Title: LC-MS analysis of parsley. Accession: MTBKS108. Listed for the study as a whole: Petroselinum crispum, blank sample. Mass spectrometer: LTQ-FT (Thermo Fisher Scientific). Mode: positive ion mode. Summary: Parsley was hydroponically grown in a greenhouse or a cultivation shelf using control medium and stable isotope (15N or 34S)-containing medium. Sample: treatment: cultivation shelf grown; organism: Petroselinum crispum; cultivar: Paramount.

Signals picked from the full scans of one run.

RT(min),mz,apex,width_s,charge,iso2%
104.13,1015.6668,5.3e4,12,1,-
104.13,469.3106,4.1e4,10,-,-
104.13,522.3582,3.6e4,13,-,-
104.15,552.8819,9.9e4,12,-,-
104.15,393.2040,8.6e4,14,1,-
104.15,502.6216,6.9e4,23,-,-
104.15,1143.7292,6.2e4,13,1,-
104.15,411.2533,6.0e4,12,1,-
104.15,393.2428,5.7e4,13,1,-
104.15,394.9195,4.2e4,37,-,-
104.18,614.3132,1.1e5,21,-,-
104.18,691.1011,9.4e4,15,-,-
104.18,691.1281,6.8e4,19,-,-
104.21,581.4000,9.0e4,51,1,-
104.21,941.6050,5.3e4,27,1,-
104.24,747.5061,9.0e4,16,1,-
104.26,979.6136,1.1e5,19,1,21
104.26,909.5601,4.7e4,16,1,-
104.29,940.6022,1.0e5,25,-,-
104.29,926.5416,5.5e4,30,1,-
104.36,568.5492,4.6e4,15,-,-
104.36,649.4300,3.7e4,17,1,-
104.39,552.8975,7.4e4,14,-,-
104.42,435.2898,1.0e5,19,1,-
104.42,645.4161,7.3e4,15,1,-
104.42,599.3711,5.7e4,13,-,-
104.45,601.4270,1.3e5,20,-,-
104.45,599.4258,8.9e4,17,1,-
104.45,614.2897,8.8e4,24,-,-
104.45,932.5449,8.2e4,44,1,-
104.45,602.4303,7.9e4,19,1,-
104.45,552.8604,7.7e4,13,-,-
104.45,789.8012,4.7e4,20,-,-
104.48,552.8691,7.2e4,18,-,-
104.48,691.0816,7.0e4,16,-,-
104.48,502.6016,4.3e4,28,-,-
104.51,655.3768,8.2e4,30,1,-
104.51,633.4164,5.3e4,16,-,-
104.51,1382.1189,3.9e4,9,-,-
104.54,639.4034,7.7e4,25,1,-
104.57,614.2988,8.2e4,14,-,-
104.57,502.6093,5.4e4,22,-,-
104.57,605.4037,3.9e4,16,1,-
104.60,789.8164,4.3e4,38,-,-
104.62,651.2821,1.0e5,13,1,-
104.62,827.4725,5.4e4,20,1,-
104.62,806.5425,4.3e4,25,1,-
104.62,811.4987,4.3e4,19,1,-
104.62,614.2789,4.3e4,11,-,-
104.62,691.0633,3.9e4,26,-,-
104.66,545.3036,7.0e4,15,1,-
104.69,529.3295,1.2e5,13,1,-
104.69,584.4244,8.1e4,24,1,-
104.69,871.1821,5.0e4,28,1,-
104.72,614.3124,7.3e4,21,-,-
104.72,691.0926,6.3e4,19,-,-
104.72,850.2537,4.7e4,43,1,-
104.72,623.2875,4.5e4,13,1,-
104.72,561.3770,4.0e4,11,-,-
104.72,789.8263,3.8e4,30,-,-
104.81,552.8957,6.9e4,19,-,-
104.81,282.2790,5.4e4,12,1,-
104.81,502.6302,4.2e4,26,-,-
104.85,594.5644,8.1e4,15,-,-
104.88,282.2792,6.5e4,15,1,-
104.88,552.8858,5.8e4,23,-,-
104.88,502.6222,3.8e4,25,-,-
104.91,651.1562,3.7e4,25,1,-
104.91,666.6043,3.7e4,32,1,-
104.95,552.9027,3.7e4,10,-,-
104.98,614.3261,7.6e4,19,-,-
